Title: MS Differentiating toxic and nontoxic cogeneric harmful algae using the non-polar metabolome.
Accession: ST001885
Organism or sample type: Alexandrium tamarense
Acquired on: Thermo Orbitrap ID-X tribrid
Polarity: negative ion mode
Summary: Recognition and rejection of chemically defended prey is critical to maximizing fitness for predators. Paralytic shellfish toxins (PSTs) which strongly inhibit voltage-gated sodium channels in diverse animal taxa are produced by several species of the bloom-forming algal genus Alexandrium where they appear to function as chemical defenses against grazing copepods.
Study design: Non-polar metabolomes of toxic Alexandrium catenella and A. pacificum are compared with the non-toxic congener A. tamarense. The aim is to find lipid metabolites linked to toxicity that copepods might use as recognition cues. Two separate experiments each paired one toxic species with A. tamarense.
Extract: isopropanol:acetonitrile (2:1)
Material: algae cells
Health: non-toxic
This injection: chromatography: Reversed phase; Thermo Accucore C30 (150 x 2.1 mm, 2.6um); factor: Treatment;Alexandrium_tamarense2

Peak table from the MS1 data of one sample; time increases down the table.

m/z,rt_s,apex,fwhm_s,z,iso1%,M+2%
821.553,168,2.9e5,3,1,46,-
656.466,168,2.8e5,3,-,-,-
1013.548,168,2.3e5,3,-,-,-
1141.618,168,1.9e5,3,-,-,-
924.585,168,1.7e5,2,-,-,-
541.412,169,5.9e5,3,1,36,-
780.473,169,5.1e5,3,1,47,-
637.432,169,4.9e5,4,1,46,-
847.521,169,3.5e5,6,1,61,-
667.422,169,3.2e5,3,1,46,-
509.459,169,3.2e5,10,-,-,-
851.564,169,3.0e5,8,-,-,-
563.468,169,2.7e5,4,-,-,-
524.478,169,2.4e5,3,-,-,-
805.525,169,2.0e5,3,-,-,-
772.558,169,1.9e5,3,-,-,-
859.546,169,1.8e5,4,1,66,-
833.509,170,6.5e5,4,1,54,-
649.468,170,5.1e5,4,1,50,-
1771.035,170,4.4e5,2,-,-,-
561.416,170,3.5e5,6,-,-,-
563.504,170,3.1e5,4,-,-,-
702.480,170,3.1e5,2,-,-,-
734.483,170,2.7e5,2,-,-,-
565.520,170,2.6e5,4,-,-,-
619.530,170,2.5e5,5,-,-,-
452.383,170,2.3e5,4,-,-,-
744.454,170,2.1e5,3,-,-,-
831.526,170,1.7e5,3,-,-,-
673.407,170,1.7e5,8,-,-,-
299.099,170,1.6e5,3,-,-,-
862.548,170,1.1e6,3,1,57,12
715.418,170,7.7e5,4,1,48,-
683.474,170,3.7e5,5,1,31,-
595.530,170,2.4e5,6,-,-,-
931.689,171,1.0e6,3,1,53,17
668.511,171,8.8e5,4,1,32,-
634.469,171,4.8e5,4,1,44,-
1073.558,171,2.6e5,8,-,-,-
903.658,171,2.0e5,6,-,-,-
533.459,171,1.9e5,12,-,-,-
830.470,171,8.9e5,6,1,56,23
911.586,171,3.8e5,4,-,-,-
641.417,171,2.6e5,7,-,-,-
727.454,171,2.3e5,6,-,-,-
930.465,171,2.0e5,4,-,-,-
1726.037,172,5.9e5,2,1,95,70
1020.553,172,2.2e5,4,-,-,-
789.477,172,2.2e5,7,-,-,-
958.546,172,2.0e5,6,1,48,-
806.917,172,1.8e5,5,-,-,-
957.559,172,1.0e6,4,1,51,26
1916.125,172,6.8e5,4,1,161,77
767.475,172,6.6e5,3,1,41,-
590.446,172,4.7e5,4,-,-,-
173.436,172,4.6e5,6,-,-,-
1491.919,172,4.0e5,3,1,81,57
1117.542,172,3.4e5,4,1,58,-
868.486,172,2.2e5,5,-,-,-
564.435,172,2.0e5,4,-,-,-
1529.971,172,1.9e5,2,-,-,-
861.483,173,6.0e5,4,1,80,-
724.501,173,4.4e5,4,-,-,-
788.486,173,3.8e5,4,1,58,-
1682.000,173,2.7e5,3,-,-,-
767.461,173,2.2e5,3,-,-,-
995.534,173,4.6e5,6,1,72,-
1726.045,173,3.8e5,4,1,147,108
1535.954,173,2.4e5,5,1,81,-
925.463,173,2.3e5,4,-,-,-
1071.552,174,9.1e5,7,1,85,-
563.431,174,5.6e5,5,-,-,-
589.447,174,5.4e5,3,1,40,-
580.339,174,4.4e5,4,-,-,-
662.464,174,4.3e5,3,1,46,-
665.381,174,2.4e5,3,-,-,-
703.456,174,2.2e5,4,-,-,-
788.532,174,1.7e5,4,-,-,-
425.364,175,1.1e6,9,-,-,-
680.511,175,4.3e5,8,1,39,-
637.386,175,3.4e5,4,-,-,-
639.448,175,1.1e6,4,1,42,-
625.385,175,1.0e6,4,1,33,-
539.469,175,9.0e5,6,1,42,-
787.468,175,6.9e5,4,1,43,-
609.510,175,5.9e5,6,-,-,-
1027.564,175,5.7e5,3,1,63,-
595.494,175,5.1e5,8,1,41,-
663.448,175,4.8e5,9,1,55,-
669.437,175,4.3e5,3,1,53,-
693.495,175,3.9e5,5,1,54,-
637.541,175,3.9e5,11,1,57,-
1938.133,175,3.5e5,2,1,84,56
611.525,175,3.3e5,7,-,-,-
707.583,175,2.5e5,13,-,-,-
701.440,175,2.4e5,6,-,-,-
638.389,175,2.3e5,3,-,-,-
679.396,175,2.0e5,5,-,-,-
650.544,175,2.0e5,4,-,-,-
844.562,175,2.0e5,3,-,-,-
